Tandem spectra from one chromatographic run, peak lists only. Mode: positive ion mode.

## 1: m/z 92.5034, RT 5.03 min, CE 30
52.018, 999

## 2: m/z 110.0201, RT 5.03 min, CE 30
42.034, 257; 68.993, 69; 69.994, 75; 77.999, 510; 78.999, 461; 83.997, 34; 87.004, 349; 88.004, 973; 89.008, 292; 90.008, 76; 97.009, 80; 98.014, 126; 99.014, 40; 110.020, 999

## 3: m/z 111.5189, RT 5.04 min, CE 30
42.034, 267; 69.994, 109; 70.992, 44; 78.999, 999; 79.997, 358; 83.997, 349; 84.994, 115; 88.004, 658; 89.002, 265; 91.009, 115; 97.009, 41; 98.000, 105; 98.998, 63; 100.014, 62

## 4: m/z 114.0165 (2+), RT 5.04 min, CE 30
68.049, 175; 81.995, 302; 86.060, 155; 90.502, 109; 91.001, 631; 93.005, 221; 93.503, 781; 101.509, 145; 102.011, 234; 102.509, 999; 103.010, 95; 114.017, 913; 134.530, 125; 139.967, 99

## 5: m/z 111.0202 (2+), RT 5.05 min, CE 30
69.994, 57; 78.999, 464; 83.997, 122; 88.004, 304; 90.507, 999; 91.009, 66; 91.505, 94; 99.512, 661; 100.014, 41; 100.510, 65; 111.020, 586; 115.964, 135; 133.975, 75; 138.980, 84

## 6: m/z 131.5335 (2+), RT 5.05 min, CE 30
78.999, 172; 86.096, 316; 88.004, 153; 90.507, 999; 91.009, 59; 91.505, 123; 99.512, 819; 100.014, 54; 100.510, 92; 111.020, 975; 111.522, 87; 112.018, 115; 115.964, 45; 131.533, 89

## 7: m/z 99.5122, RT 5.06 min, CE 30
54.918, 530; 58.029, 906; 69.033, 999; 70.042, 515; 70.047, 558; 72.045, 580

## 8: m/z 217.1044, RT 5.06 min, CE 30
109.101, 26; 135.926, 65; 217.104, 999

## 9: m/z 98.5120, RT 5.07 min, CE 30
70.065, 999; 81.045, 515

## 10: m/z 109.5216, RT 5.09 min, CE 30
42.034, 204; 68.993, 147; 77.001, 52; 77.999, 999; 82.997, 85; 86.006, 44; 87.004, 657; 89.008, 547; 90.009, 41; 98.014, 236

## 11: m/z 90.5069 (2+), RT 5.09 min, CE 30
41.460, 41; 41.918, 46; 44.050, 999; 45.053, 51; 47.633, 45; 54.692, 42; 62.059, 50; 62.658, 52; 74.658, 42; 78.999, 56; 88.004, 77; 140.087, 42; 170.797, 47

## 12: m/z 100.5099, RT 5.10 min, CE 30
59.060, 999; 60.044, 132

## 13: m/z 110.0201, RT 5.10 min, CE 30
42.034, 277; 68.993, 67; 69.994, 64; 77.999, 590; 78.999, 536; 83.997, 45; 87.004, 386; 88.004, 999; 89.008, 295; 90.008, 79; 97.009, 73; 98.014, 130; 99.014, 35; 110.020, 850

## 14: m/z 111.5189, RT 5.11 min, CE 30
42.034, 230; 69.994, 98; 70.992, 30; 78.999, 999; 79.997, 379; 83.997, 340; 84.994, 112; 88.004, 612; 89.002, 277; 91.009, 118; 93.002, 55; 98.000, 99; 98.998, 30; 100.014, 79

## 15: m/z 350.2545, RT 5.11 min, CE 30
56.050, 50; 115.094, 173; 117.073, 38; 133.104, 166; 135.084, 53; 143.089, 228; 156.120, 222; 171.120, 999; 218.157, 42; 350.253, 31

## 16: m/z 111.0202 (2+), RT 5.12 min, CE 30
69.994, 53; 78.999, 460; 79.997, 43; 83.997, 141; 88.004, 310; 90.507, 999; 91.009, 55; 91.505, 88; 99.512, 675; 100.510, 59; 111.020, 554; 115.964, 142; 133.975, 65; 138.980, 90

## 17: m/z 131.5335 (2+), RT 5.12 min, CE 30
69.994, 44; 78.999, 160; 86.096, 294; 88.004, 154; 90.507, 999; 91.009, 60; 91.505, 116; 99.512, 809; 100.014, 47; 100.510, 101; 111.020, 960; 111.522, 83; 112.018, 112; 131.533, 79

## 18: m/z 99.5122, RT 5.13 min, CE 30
47.013, 508; 58.029, 999; 59.998, 548; 69.033, 882

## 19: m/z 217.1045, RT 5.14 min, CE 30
65.998, 19; 75.090, 20; 135.926, 52; 217.105, 999

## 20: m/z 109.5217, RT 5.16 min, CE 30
42.034, 177; 68.993, 123; 77.001, 63; 77.999, 999; 82.996, 70; 86.006, 48; 87.004, 634; 89.008, 546; 90.008, 48; 98.014, 267; 99.013, 24

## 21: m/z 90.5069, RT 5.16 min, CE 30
44.049, 999; 73.061, 33; 78.948, 33

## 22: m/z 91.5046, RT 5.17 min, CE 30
42.034, 751; 44.049, 725; 45.053, 999

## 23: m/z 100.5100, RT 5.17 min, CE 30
59.060, 999; 60.044, 143

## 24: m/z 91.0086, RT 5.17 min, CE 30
46.774, 843; 50.974, 851; 54.776, 767; 54.790, 897; 55.653, 956; 58.837, 751; 79.405, 789; 88.004, 999

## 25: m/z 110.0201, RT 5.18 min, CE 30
42.034, 297; 68.993, 95; 69.994, 89; 77.999, 662; 78.999, 707; 83.997, 77; 87.004, 380; 88.004, 999; 89.008, 268; 90.008, 67; 97.009, 80; 98.014, 117; 99.014, 31; 110.020, 669

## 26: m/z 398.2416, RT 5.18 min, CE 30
398.103, 7; 398.132, 5; 398.241, 999; 398.351, 7; 398.378, 8

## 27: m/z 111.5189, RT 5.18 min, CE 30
42.034, 286; 69.994, 121; 70.991, 58; 78.999, 999; 79.997, 413; 83.997, 307; 84.995, 119; 88.004, 604; 89.002, 182; 91.009, 111; 93.002, 46; 98.000, 107; 98.997, 43; 100.014, 75

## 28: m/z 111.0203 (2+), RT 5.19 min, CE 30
69.994, 63; 78.999, 475; 83.997, 134; 88.004, 284; 90.507, 999; 91.009, 56; 91.505, 88; 99.512, 636; 100.014, 44; 100.510, 59; 111.020, 579; 115.964, 137; 133.975, 74; 138.980, 91

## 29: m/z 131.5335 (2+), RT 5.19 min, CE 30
69.994, 43; 78.999, 141; 86.096, 274; 88.004, 144; 90.507, 952; 91.009, 60; 91.505, 104; 99.512, 739; 100.014, 44; 100.510, 88; 111.020, 999; 111.522, 90; 112.018, 122; 131.533, 94

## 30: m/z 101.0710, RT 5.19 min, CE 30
59.060, 999; 60.044, 122; 101.071, 382

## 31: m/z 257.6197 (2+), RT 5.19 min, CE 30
57.070, 655; 115.964, 22; 175.090, 26; 215.889, 54; 219.183, 20; 233.899, 93; 295.081, 20; 348.122, 999; 349.125, 149; 350.118, 38; 389.149, 161

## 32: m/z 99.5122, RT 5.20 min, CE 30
58.029, 999; 69.034, 793; 82.065, 628

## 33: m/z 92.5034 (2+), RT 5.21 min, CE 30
50.689, 956; 51.605, 999; 55.644, 963; 61.899, 925; 87.349, 872

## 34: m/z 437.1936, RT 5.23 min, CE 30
303.120, 14; 437.193, 999

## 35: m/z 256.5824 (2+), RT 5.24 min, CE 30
107.085, 356; 115.964, 33; 135.080, 999; 136.084, 69; 146.959, 35; 155.995, 29; 172.975, 77; 181.016, 39; 202.985, 31; 209.010, 124; 233.900, 55; 250.037, 29; 251.020, 52; 265.036, 49

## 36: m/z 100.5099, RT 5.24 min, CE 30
59.060, 999; 60.044, 140

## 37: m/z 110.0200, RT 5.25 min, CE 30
42.034, 280; 68.993, 79; 69.994, 66; 77.999, 653; 78.999, 536; 83.997, 67; 87.004, 409; 88.004, 920; 89.008, 353; 90.008, 68; 97.009, 69; 98.013, 168; 99.013, 45; 110.020, 999

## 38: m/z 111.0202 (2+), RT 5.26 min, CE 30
69.994, 62; 78.999, 454; 79.997, 44; 83.997, 151; 88.004, 260; 90.507, 999; 91.009, 58; 91.505, 97; 99.512, 650; 100.510, 64; 111.020, 550; 115.964, 128; 133.975, 55; 138.980, 80

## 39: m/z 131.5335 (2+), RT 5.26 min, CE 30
78.999, 160; 86.096, 292; 88.004, 149; 90.507, 980; 91.009, 62; 91.505, 106; 99.512, 745; 100.014, 51; 100.510, 83; 111.020, 999; 111.522, 85; 112.018, 117; 115.964, 47; 131.533, 94

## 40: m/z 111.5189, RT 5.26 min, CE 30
42.034, 229; 69.994, 95; 70.992, 34; 78.999, 999; 79.997, 377; 83.997, 314; 84.994, 101; 88.004, 545; 89.002, 226; 91.009, 117; 93.002, 48; 98.000, 100; 98.997, 36; 100.014, 70

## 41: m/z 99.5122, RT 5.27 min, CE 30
58.029, 535; 69.033, 999; 71.049, 420; 72.081, 410

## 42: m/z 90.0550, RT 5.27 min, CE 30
44.049, 999; 90.055, 608

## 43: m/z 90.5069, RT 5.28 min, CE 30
44.049, 999; 88.004, 53

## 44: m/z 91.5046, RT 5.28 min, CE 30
44.050, 576; 45.053, 999; 53.016, 617

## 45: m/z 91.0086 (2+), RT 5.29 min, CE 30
44.049, 999; 89.443, 591; 96.664, 526

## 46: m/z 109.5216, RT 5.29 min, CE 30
42.034, 191; 68.993, 104; 77.001, 39; 77.999, 999; 82.996, 53; 86.006, 41; 87.004, 659; 89.008, 620; 90.009, 54; 98.014, 236

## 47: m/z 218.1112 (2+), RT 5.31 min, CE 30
57.070, 260; 69.070, 999; 81.070, 301; 95.085, 359; 116.972, 232; 135.927, 308; 155.041, 306; 174.990, 261; 181.075, 319; 185.010, 250; 198.006, 357; 216.017, 391; 218.109, 442; 239.032, 277

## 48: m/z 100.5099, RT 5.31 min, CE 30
59.060, 999; 60.044, 121

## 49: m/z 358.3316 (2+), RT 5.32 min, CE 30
81.070, 9; 88.076, 7; 95.086, 6; 115.964, 22; 117.960, 23; 156.991, 18; 158.986, 20; 286.311, 29; 312.326, 62; 340.320, 7; 358.331, 999

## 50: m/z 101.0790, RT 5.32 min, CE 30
59.060, 999; 60.044, 135; 101.079, 551

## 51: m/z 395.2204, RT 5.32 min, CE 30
158.995, 348; 170.995, 179; 171.990, 136; 173.010, 514; 185.011, 176; 187.026, 141; 189.006, 159; 195.068, 134; 199.026, 133; 209.083, 157; 212.021, 183; 313.167, 999; 331.178, 299; 354.193, 316

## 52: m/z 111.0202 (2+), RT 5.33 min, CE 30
69.994, 69; 78.999, 425; 83.997, 139; 88.004, 252; 90.507, 999; 91.009, 53; 91.505, 83; 99.512, 635; 100.510, 51; 111.020, 563; 115.964, 125; 131.533, 41; 133.975, 60; 138.980, 76

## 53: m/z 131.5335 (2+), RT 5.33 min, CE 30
69.994, 48; 78.999, 150; 86.096, 303; 88.004, 143; 90.507, 989; 91.009, 58; 91.505, 109; 99.512, 734; 100.014, 47; 100.510, 83; 111.020, 999; 111.522, 86; 112.018, 123; 131.533, 95

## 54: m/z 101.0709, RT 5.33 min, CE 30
59.060, 999; 60.044, 138; 101.071, 389

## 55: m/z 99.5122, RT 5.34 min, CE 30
49.964, 380; 58.029, 598; 69.033, 999; 83.085, 498

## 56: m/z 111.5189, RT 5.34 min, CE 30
42.034, 308; 69.994, 122; 70.992, 34; 78.999, 999; 79.997, 408; 83.997, 309; 84.994, 127; 88.004, 658; 89.002, 248; 91.009, 128; 93.002, 40; 98.000, 133; 98.998, 35; 100.013, 75

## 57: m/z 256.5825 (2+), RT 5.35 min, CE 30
79.054, 130; 81.070, 39; 86.112, 38; 107.085, 116; 135.080, 999; 136.084, 40; 142.964, 39; 155.995, 60; 172.975, 95; 202.984, 55; 209.011, 84; 215.890, 111; 233.900, 119; 244.013, 37

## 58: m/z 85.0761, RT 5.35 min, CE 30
42.034, 646; 85.076, 999

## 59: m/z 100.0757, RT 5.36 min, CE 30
59.060, 20; 100.076, 999

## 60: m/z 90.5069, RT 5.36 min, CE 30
44.049, 999; 47.991, 43; 52.136, 46; 58.591, 40; 59.497, 46; 65.616, 53; 68.754, 43

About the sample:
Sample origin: Lacticaseibacillus casei
MS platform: Thermo Orbitrap Exploris 120
Run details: genotype: wild type; dose: 1.5 mM; treatment: hydrogen peroxide oxidative stress; medium: MRS; material: bacterial cells; time: 2 hours; method: positive ion mode, reversed phase
Study: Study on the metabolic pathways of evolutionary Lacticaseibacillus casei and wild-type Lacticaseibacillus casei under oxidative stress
